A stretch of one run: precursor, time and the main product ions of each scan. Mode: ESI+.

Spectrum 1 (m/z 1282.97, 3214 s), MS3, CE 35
1203.538 100
1269.039 74
1112.268 71
1244.958 70
1020.669 66
1184.724 65
1260.442 63
736.301 61
1262.790 61
1080.536 55
1105.074 51
1097.623 50
1072.757 50
836.749 50
1137.328 50
847.579 47
1226.393 46
1218.134 46
1154.010 39
1047.582 38
993.232 34
1095.716 31

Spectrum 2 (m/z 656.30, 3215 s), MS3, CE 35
507.333 100
638.327 87
479.308 67
639.270 54
462.194 45
490.311 30
580.409 28
410.252 23
525.436 22
528.339 21
628.322 21
611.333 18
428.573 17
562.096 17
541.448 16
339.299 15
593.204 15
342.271 10
526.138 10
470.206 10
621.243 7
545.410 6

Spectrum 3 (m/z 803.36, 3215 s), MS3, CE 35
785.329 100
626.321 97
654.401 84
672.432 43
557.441 24
637.415 22
575.418 21
727.443 21
775.386 21
609.401 18
500.069 17
445.304 14
541.255 13
692.443 13
709.392 12
768.315 12
576.236 12
233.598 11
593.212 11
643.172 10
786.336 9
671.315 9

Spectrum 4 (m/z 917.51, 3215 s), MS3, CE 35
740.383 100
768.355 83
899.349 67
627.117 33
786.540 30
802.442 20
689.524 20
579.210 19
707.351 19
558.485 17
723.388 16
671.459 16
610.270 14
578.395 14
804.435 13
460.398 13
576.395 12
626.270 11
739.400 11
785.492 11
541.513 11
722.761 10

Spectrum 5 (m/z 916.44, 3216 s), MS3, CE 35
739.428 100
801.546 57
785.488 57
557.395 49
767.305 41
898.508 38
722.368 34
625.955 25
626.577 25
443.199 21
688.612 19
642.445 17
301.520 16
541.144 15
871.618 15
639.378 14
774.350 14
616.400 13
609.038 13
899.521 13
465.570 12
670.347 11

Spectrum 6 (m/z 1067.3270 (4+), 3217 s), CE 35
1993.449 100
1972.422 78
1980.222 37
1967.212 27
1996.297 20
1969.158 20
1985.516 19
1952.651 18
1963.863 13
1987.244 12
1917.378 10
1999.397 8
1931.793 8
963.572 8
1942.827 7
1854.547 6
1935.713 6
1974.570 6
1984.213 5
1955.324 5
1860.343 5
1930.738 5

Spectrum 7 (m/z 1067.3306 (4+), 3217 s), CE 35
1982.652 100
1979.006 96
1989.346 78
1984.231 66
1978.028 51
1999.337 47
1993.928 28
1965.118 27
1990.200 22
1955.323 18
1889.087 16
1954.192 13
1952.223 8
1986.617 7
1979.695 6
1956.918 6
1938.804 5
1935.985 4
1776.696 4
1967.909 4
1874.269 4
1971.357 4

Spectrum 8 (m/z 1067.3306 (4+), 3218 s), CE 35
1950.753 100
1952.435 82
1980.826 76
1983.011 69
1994.924 36
1953.111 30
1976.407 30
1997.141 25
1870.199 17
1819.139 17
1885.715 13
1973.325 13
1995.731 12
1963.261 10
1896.546 10
1966.204 10
1980.064 9
1974.362 9
1934.424 7
1940.366 7
1915.558 7
1946.703 6

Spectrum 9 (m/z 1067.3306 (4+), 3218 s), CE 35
1987.551 100
1996.946 52
1991.764 42
1911.317 33
1990.260 30
1956.632 24
1968.052 17
1948.830 14
1944.757 14
1963.701 13
1978.892 12
1994.824 12
1988.996 11
1955.750 9
1995.560 9
1945.461 7
1042.023 7
1986.071 6
1983.763 6
968.234 6
1952.130 5
1932.055 5

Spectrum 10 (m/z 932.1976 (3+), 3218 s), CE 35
893.349 100
1177.867 94
1027.348 63
1282.719 62
1283.328 50
851.181 24
742.456 23
822.429 22
855.522 22
1151.770 22
1334.554 20
1094.732 18
898.681 17
1700.830 12
765.934 10
914.607 10
1055.719 9
1152.856 9
548.072 8
576.405 8
1643.690 8
949.100 8

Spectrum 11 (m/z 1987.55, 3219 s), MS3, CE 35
1979.051 100
1965.693 53
1973.289 33
1974.344 29
1975.386 24
1896.261 21
1939.619 18
1941.194 17
1905.188 17
1980.245 15
1963.197 15
1964.234 12
1926.661 12
1959.301 10
1856.755 10
1800.947 9
1777.737 7
1807.676 6
1958.192 6
1892.878 6
1906.586 5
1934.662 5

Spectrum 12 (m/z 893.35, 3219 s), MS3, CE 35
822.496 100
765.837 83
817.765 57
855.697 52
737.136 48
781.716 44
830.677 42
865.956 34
432.933 34
489.814 32
615.910 31
574.354 29
668.589 26
769.710 25
820.544 24
626.769 24
785.511 23
753.723 22
688.648 22
711.515 17
851.564 16
755.380 16

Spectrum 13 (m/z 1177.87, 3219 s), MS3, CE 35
1023.092 100
1079.884 66
1103.384 66
1112.065 64
985.919 63
1151.653 38
1071.156 29
347.388 27
912.717 27
1121.195 25
967.531 23
649.354 21
324.414 19
1091.180 19
1001.052 16
910.823 15
901.398 15
1074.593 15
1104.778 14
1007.159 14
994.477 14
1102.430 13

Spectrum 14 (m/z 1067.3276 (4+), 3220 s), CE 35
1993.354 100
1986.041 59
1997.372 56
1952.364 51
1932.343 45
1968.264 38
1994.771 31
1999.147 28
1940.611 26
1994.067 25
1933.304 21
1864.422 19
1971.494 19
1960.479 18
1972.826 17
1977.930 15
1217.601 13
1953.065 11
1962.831 11
1766.742 11
1035.367 9
1980.534 9

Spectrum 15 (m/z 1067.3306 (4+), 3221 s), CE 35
1989.199 100
1957.410 59
1919.700 41
1976.369 38
1969.722 22
1985.888 21
1987.686 19
1925.501 18
1981.407 18
1964.642 15
1916.875 13
1854.192 12
1720.038 11
1940.252 11
1810.918 10
1944.612 10
1991.871 10
1994.150 9
1868.318 8
1943.448 8
1768.642 8
1051.623 7

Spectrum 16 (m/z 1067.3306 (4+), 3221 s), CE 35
1997.989 100
1961.234 95
1983.569 79
1901.781 57
1952.791 53
1881.622 52
1924.071 51
1959.197 50
1951.193 45
1914.789 37
1994.264 26
1980.641 25
1992.398 18
1991.359 16
1926.440 15
1978.996 14
1949.221 12
1984.995 11
1958.176 10
1975.499 9
1986.816 9
1545.035 9

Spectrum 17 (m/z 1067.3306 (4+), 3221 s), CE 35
1988.354 100
1879.758 81
1930.525 59
1995.593 57
1998.873 57
1980.456 56
1991.288 37
1971.273 35
1983.413 34
1984.586 28
1741.827 26
1956.066 20
1861.284 20
883.593 19
1997.796 18
1999.901 16
1946.584 16
1849.509 15
1962.201 15
1973.413 15
1982.274 13
1994.191 13

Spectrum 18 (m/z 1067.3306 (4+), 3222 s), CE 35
1954.456 100
1918.079 57
1884.353 45
1834.430 45
1989.723 41
1968.105 31
1931.729 29
1978.316 29
1974.756 25
1983.760 22
1994.344 20
1972.251 20
1934.466 17
1951.604 17
1882.865 14
1050.010 11
1940.677 11
1945.533 11
573.708 11
1191.291 10
1983.024 10
1875.778 10

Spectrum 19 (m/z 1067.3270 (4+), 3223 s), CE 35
1945.894 100
1966.263 76
1984.080 66
1998.969 65
1932.431 46
1993.235 46
1981.898 41
1958.130 33
1987.451 31
1985.610 30
1889.696 25
1882.669 23
1893.332 16
1925.917 16
1962.728 12
1972.650 11
1935.116 11
1990.948 11
1884.504 11
1866.828 9
1971.815 8
1880.525 8

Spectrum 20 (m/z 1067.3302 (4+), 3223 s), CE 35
1949.938 100
1936.659 75
1923.211 53
1944.457 30
1994.096 26
1853.971 26
1983.454 24
1987.874 22
1892.074 18
1995.319 15
1979.429 14
1905.363 9
1957.085 9
1967.813 7
968.945 7
1966.944 6
1880.883 6
1847.378 5
1921.758 5
1952.558 5
1956.078 5
1945.775 5

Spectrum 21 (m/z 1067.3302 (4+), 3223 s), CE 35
1980.279 100
1991.173 79
1974.693 64
1982.945 60
1967.430 20
1987.017 19
1938.282 17
1881.489 14
1802.877 12
1978.445 11
1862.672 9
1984.631 9
1875.185 8
1981.207 8
1992.516 8
1960.026 8
1956.936 7
1993.277 7
1912.311 5
1839.124 5
1965.207 5
1963.320 5

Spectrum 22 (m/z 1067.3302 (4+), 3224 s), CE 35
1955.551 100
1995.555 99
1993.674 82
1954.945 64
1956.588 59
1985.966 41
1927.609 36
1884.349 33
1915.150 31
1972.988 21
1098.531 18
1975.731 17
1997.618 17
1983.628 15
1972.043 13
1945.313 13
1867.529 12
1989.784 12
1996.543 12
1994.814 11
1936.421 11
1980.460 11

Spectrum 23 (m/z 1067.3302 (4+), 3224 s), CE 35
1990.549 100
1985.393 95
1954.912 87
1962.182 37
1888.315 25
1835.029 24
1959.307 18
1988.292 18
1907.728 16
1976.406 14
1858.447 13
1932.569 13
1980.288 12
1873.257 12
1935.682 12
1993.432 12
1899.066 11
1994.186 11
1930.761 11
1897.958 11
1050.860 10
1963.493 10

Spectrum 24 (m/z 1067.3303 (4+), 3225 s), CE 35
1932.689 100
1990.042 84
1982.401 58
1956.166 58
1977.608 40
1986.333 35
1971.759 35
1878.384 35
1963.534 32
1997.921 31
1979.153 24
1957.431 19
1835.249 18
1935.255 16
1904.002 15
1918.478 15
1954.668 15
1981.391 15
1991.688 10
1966.947 10
1998.633 10
1965.815 9

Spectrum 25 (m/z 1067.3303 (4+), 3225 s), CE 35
1994.348 100
1964.954 45
1961.140 40
1978.025 36
1953.704 12
1997.967 11
1982.729 10
1991.799 9
1965.935 9
1995.573 8
1945.685 8
1049.051 5
1929.951 4
1935.653 4

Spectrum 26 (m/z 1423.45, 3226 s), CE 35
1191.381 100
1291.163 70
1190.651 69
931.435 68
1179.187 65
1361.824 62
1404.464 61
1226.618 59
1064.431 56
1378.096 46
1091.270 41
1192.304 40
817.407 38
1406.221 37
1046.610 30
1210.861 29
1081.128 20
1403.176 19
879.198 19
930.457 19
562.741 18
865.340 17

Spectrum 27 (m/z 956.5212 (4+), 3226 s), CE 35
1987.297 100
1946.217 52
1964.856 50
1967.790 49
1975.007 42
1939.819 33
1961.222 27
1990.141 26
1993.773 24
1999.850 24
1877.912 22
1925.855 22
1978.531 17
1963.058 13
1916.622 11
1970.444 11
1955.767 9
1909.657 9
1997.659 7
1962.263 7
1888.128 7
1935.500 7

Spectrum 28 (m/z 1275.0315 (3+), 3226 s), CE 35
1990.914 100
1998.736 63
1951.844 31
1995.474 24
1947.202 24
1971.608 21
1946.290 20
1902.888 19
1983.214 19
1991.590 17
1965.905 16
1985.351 12
1979.746 10
1996.758 10
1959.708 10
1984.407 9
1945.672 9
1927.455 9
1965.189 7
1896.347 6
1993.417 6
1886.264 6

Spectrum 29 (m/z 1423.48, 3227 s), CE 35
1385.771 100
1178.418 30
845.584 24
1290.837 24
1192.225 22
1164.509 18
865.795 17
978.039 17
1179.284 16
1300.751 15
846.874 15
1092.121 14
1387.835 13
954.675 13
1378.827 13
1359.704 12
1190.662 11
1091.355 9
1328.078 9
947.657 9
723.687 9
1289.818 8

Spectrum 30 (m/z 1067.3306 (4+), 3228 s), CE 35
1962.006 100
1949.674 29
1955.521 26
1918.502 19
1971.759 19
1991.234 19
1994.024 16
1941.881 16
1959.760 14
1958.936 10
1983.482 8
1965.828 7
1974.549 7
1902.409 6
1964.149 6
1877.303 5
1990.419 5
1906.179 5
1984.495 4

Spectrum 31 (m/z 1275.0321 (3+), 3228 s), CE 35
1994.077 100
1955.173 42
1971.681 38
1998.271 36
1949.239 32
1989.037 28
1994.785 25
1985.014 17
1973.375 14
1939.815 12
1813.806 12
1969.068 11
1895.042 10
1959.920 10
1057.497 9
1880.323 8
1992.023 8
1970.581 7
1985.713 7
1993.069 7
1674.796 7
1990.620 6

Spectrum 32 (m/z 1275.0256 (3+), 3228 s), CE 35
1973.172 100
1970.910 92
1948.915 84
1996.029 71
1984.099 45
1894.023 41
1981.166 40
1977.813 36
1933.681 32
1979.680 26
1896.480 26
1952.764 25
1901.008 25
1968.589 24
1908.139 22
1985.877 20
1969.791 16
1840.279 16
1713.722 16
1903.013 15
1998.789 15
1987.540 14

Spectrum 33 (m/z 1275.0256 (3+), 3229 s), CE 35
1977.741 100
1982.445 65
1954.909 25
1956.758 17
1913.282 13
1972.293 10
1994.885 10
1983.925 10
1962.927 7
1997.662 5

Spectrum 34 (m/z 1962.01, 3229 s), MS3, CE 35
1960.177 100
1939.119 87
1931.998 36
1953.949 34
1898.274 28
1853.140 20
1907.696 16
1871.691 15
1914.905 15
1923.094 14
1721.357 13
1815.264 13
1847.648 13
1947.038 12
1850.140 12
1916.625 10
1911.685 9
1956.093 9
1828.246 9
1940.643 8
1946.370 8
1951.327 8

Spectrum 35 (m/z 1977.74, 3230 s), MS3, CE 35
1927.874 100
1965.861 30
1906.191 12
1935.600 12
1894.244 10
1936.723 10
1964.421 7
1923.351 5
1929.878 4

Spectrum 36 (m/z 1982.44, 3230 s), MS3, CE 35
1877.352 100
1964.173 19
1968.302 14
1975.355 9
1883.587 8
1824.386 7
1925.482 7
1912.756 6
1959.085 5
1869.987 5
1980.236 5
1929.666 4
1683.398 4

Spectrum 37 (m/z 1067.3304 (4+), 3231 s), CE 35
1972.259 100
1961.984 50
1993.394 25
1936.969 23
1965.098 22
1966.948 17
1944.489 11
1977.976 10
1924.502 9
1859.746 9
1846.192 9
1942.949 8
1987.501 5
1999.264 5
1894.329 5
1970.365 4
1890.854 4
1852.334 4
1988.124 4

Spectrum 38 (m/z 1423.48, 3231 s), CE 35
1390.265 100
1191.319 22
818.566 18
1192.199 10
1290.571 10
890.498 10
1179.186 9
1059.210 7
1300.921 6
1405.540 6
1091.148 5
1336.960 5

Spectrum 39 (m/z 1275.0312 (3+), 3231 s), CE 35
1941.536 100
1948.093 36
1914.195 31
1994.280 31
1990.637 30
1993.583 25
1977.510 21
1924.155 17
1892.137 15
1900.477 13
1996.965 12
1945.586 12
1997.903 11
1975.297 10
1906.621 10
1856.387 10
1958.079 10
1995.611 10
1963.436 8
1876.349 8
1956.622 7
1383.668 6

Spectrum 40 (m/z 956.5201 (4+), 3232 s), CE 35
1996.049 100
1986.631 82
1945.546 34
1983.326 19
1974.216 17
1961.818 13
1942.203 12
1977.481 11
1815.737 10
1959.188 9
1907.804 9
1971.444 8
1990.201 8
1998.857 7
1889.255 7
1908.922 6
1943.073 6
1981.471 5
1949.959 4
1980.149 4

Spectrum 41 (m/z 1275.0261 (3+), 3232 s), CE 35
1944.126 100
1996.926 78
1971.309 62
1997.711 43
1869.263 30
1991.784 25
1982.978 17
1988.764 15
1995.451 12
1888.823 11
1913.098 10
1957.022 8
1883.848 8
1972.736 7
1902.900 7
1992.930 7
1975.503 6
1918.307 5
1974.183 4
1949.195 4

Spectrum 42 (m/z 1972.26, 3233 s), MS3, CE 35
1960.019 100
1949.804 76
1888.334 58
1960.876 56
1955.642 49
1946.885 32
1969.208 29
1921.221 26
1945.684 26
1885.670 22
1944.476 19
1963.779 15
1968.116 15
1771.107 14
1922.683 13
1956.487 12
1929.353 12
1894.081 12
1911.912 11
1760.321 11
1780.099 10
1924.391 9

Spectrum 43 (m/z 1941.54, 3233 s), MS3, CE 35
1823.115 100
1877.002 63
1910.502 36
1908.779 29
1839.318 27
1927.999 25
1860.874 24
1932.510 24
1691.805 19
1875.038 17
1937.473 15
1830.769 13
1923.614 10
1852.215 9
1935.623 8
1930.460 8
1786.887 7
1881.883 6
1906.403 5
1628.781 5
1939.027 5
1702.678 4

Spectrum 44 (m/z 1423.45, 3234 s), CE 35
1387.615 100
1342.658 42
1096.587 38
717.633 33
1404.782 32
967.349 28
1289.791 23
1013.544 22
1012.408 16
1089.864 16
948.668 14
1079.243 12
679.845 11
1195.659 11
1067.719 9
780.666 7
1405.486 7
1271.194 5

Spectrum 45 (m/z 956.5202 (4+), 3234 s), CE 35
1979.016 100
1852.255 77
1942.509 38
1988.777 25
1995.781 21
1999.273 16
1945.237 14
1900.434 14
1881.022 12
1975.140 12
1931.878 11
1955.112 9
1992.929 8
1969.698 7
1957.027 7
1905.554 6

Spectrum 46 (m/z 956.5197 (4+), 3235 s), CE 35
1990.439 100
1964.566 81
1969.052 63
1932.889 58
1994.723 45
1959.706 39
1938.765 36
1982.796 33
1962.126 31
1998.198 27
1967.945 25
1991.921 17
1989.350 12
1981.481 10
1988.439 8
1980.793 7
1969.682 7
1997.369 6
1912.127 6
1916.259 6
1974.641 5

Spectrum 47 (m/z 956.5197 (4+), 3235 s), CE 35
1987.501 100
1965.662 84
1923.697 47
1961.086 29
868.217 25
1993.315 23
1983.903 23
1941.716 20
1999.787 11
919.592 11
1998.730 10
1956.294 8
1057.732 8
1033.784 7
1032.557 6
1944.650 6
1384.005 5
1935.030 5
1993.981 5
1939.607 5
1106.267 5
1988.590 5

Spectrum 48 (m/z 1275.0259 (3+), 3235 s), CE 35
1986.230 100
1957.091 60
1960.158 51
1968.251 42
1942.381 29
1873.495 27
1987.594 15
1956.342 13
1910.909 13
1973.430 12
1875.443 11
1998.763 11
1925.656 11
1989.830 11
1914.467 10
1994.312 10
1930.115 9
1861.999 9
1997.998 6
1976.813 6
1972.550 6
1992.383 5

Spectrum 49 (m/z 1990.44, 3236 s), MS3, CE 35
1960.386 100
1933.609 98
1943.838 80
1919.088 61
1954.665 59
1927.822 58
1804.334 55
1886.549 53
1918.083 47
1900.790 42
1956.627 38
1904.647 29
1924.012 26
1944.753 22
1902.278 21
1966.122 20
1978.690 17
1986.667 17
1988.536 16
1976.715 15
1938.037 12
1847.676 12

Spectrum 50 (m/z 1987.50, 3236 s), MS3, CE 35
1924.773 100
1980.396 90
1863.588 86
1937.782 86
1946.391 48
1959.453 42
1961.029 35
1984.476 34
1934.056 31
1977.191 28
1965.058 26
1978.518 20
1939.987 18
1962.177 17
1757.975 17
1869.194 14
1979.438 13
1882.125 11
1920.548 10
1770.613 9
1918.575 8
1982.582 8

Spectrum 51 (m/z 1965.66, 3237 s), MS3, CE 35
1961.690 100
1958.960 8
1895.844 6
1923.678 6

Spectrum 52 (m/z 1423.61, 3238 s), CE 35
1390.485 100
1079.139 84
1402.585 66
1291.025 51
804.513 48
879.314 37
1081.020 34
633.866 29
1162.210 25
1356.468 22
1351.763 19
1091.170 18
1091.921 16

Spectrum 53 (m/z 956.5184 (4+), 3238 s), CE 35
1992.273 100
1965.808 80
1879.522 71
1984.009 71
1951.213 46
1999.036 26
1986.364 20
1929.007 19
1999.828 18
1930.142 16
1988.860 14
1912.318 12
1872.695 11
1960.297 11
1944.006 9
1906.795 7
1924.714 7
1980.214 7
1985.327 6
1199.172 5
1936.445 4
686.144 4

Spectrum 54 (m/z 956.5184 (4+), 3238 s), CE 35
919.378 100
867.989 86
923.107 60
1057.559 49
1987.176 46
868.593 41
1032.649 32
1902.689 32
915.090 26
1383.903 26
1945.403 26
1734.899 23
1990.007 21
1948.012 16
1909.482 16
1998.318 15
1983.094 14
970.638 12
1735.978 11
908.595 11
1186.895 11
920.303 10

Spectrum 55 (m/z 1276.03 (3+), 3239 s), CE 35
1983.705 100
1969.717 81
1987.547 81
1962.614 77
1823.131 50
1383.925 38
1860.561 34
1977.932 28
1944.600 24
1992.957 24
1982.879 22
1978.933 21
1375.161 20
1873.989 20
1058.690 18
1830.926 17
1675.459 16
1846.820 12
1057.575 11
1993.973 11
1866.308 8
1938.646 8

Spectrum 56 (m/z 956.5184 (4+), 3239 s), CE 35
1993.361 100
868.278 91
919.621 85
1944.694 77
923.150 62
1977.688 34
1987.387 34
869.069 34
1972.712 33
1960.531 28
1032.602 25
1057.409 24
908.600 21
1734.646 18
1058.625 17
1958.781 16
890.400 15
894.933 15
583.338 15
648.378 14
917.029 14
971.620 14

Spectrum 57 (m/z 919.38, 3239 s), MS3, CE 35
855.797 100

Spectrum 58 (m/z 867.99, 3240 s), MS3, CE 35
453.130 100
507.112 78
576.636 68
365.721 64
736.872 63
818.965 63
811.984 54
609.643 45
566.702 19
245.289 18
581.695 16
529.479 16

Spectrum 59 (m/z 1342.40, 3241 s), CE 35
1304.591 100
876.139 98
1112.342 78
1057.805 62
791.951 54
1291.653 48
584.155 39
1147.757 35
1323.244 19
967.944 15
1138.568 13
1106.336 11
1293.255 11
425.276 11
1073.147 11

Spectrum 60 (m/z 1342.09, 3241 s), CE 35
1039.498 100
1295.627 92
1313.132 52
1212.258 41
1333.303 34
1298.724 24
1246.446 21
831.808 20
1241.843 20
1279.707 19
1319.784 17
1058.326 14
1092.463 13
646.685 10

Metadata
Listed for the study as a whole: food metagenome, blank sample
MS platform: LTQ-FT (Thermo Fisher Scientific)
Run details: food: Yogurt; organism: food metagenome
Project: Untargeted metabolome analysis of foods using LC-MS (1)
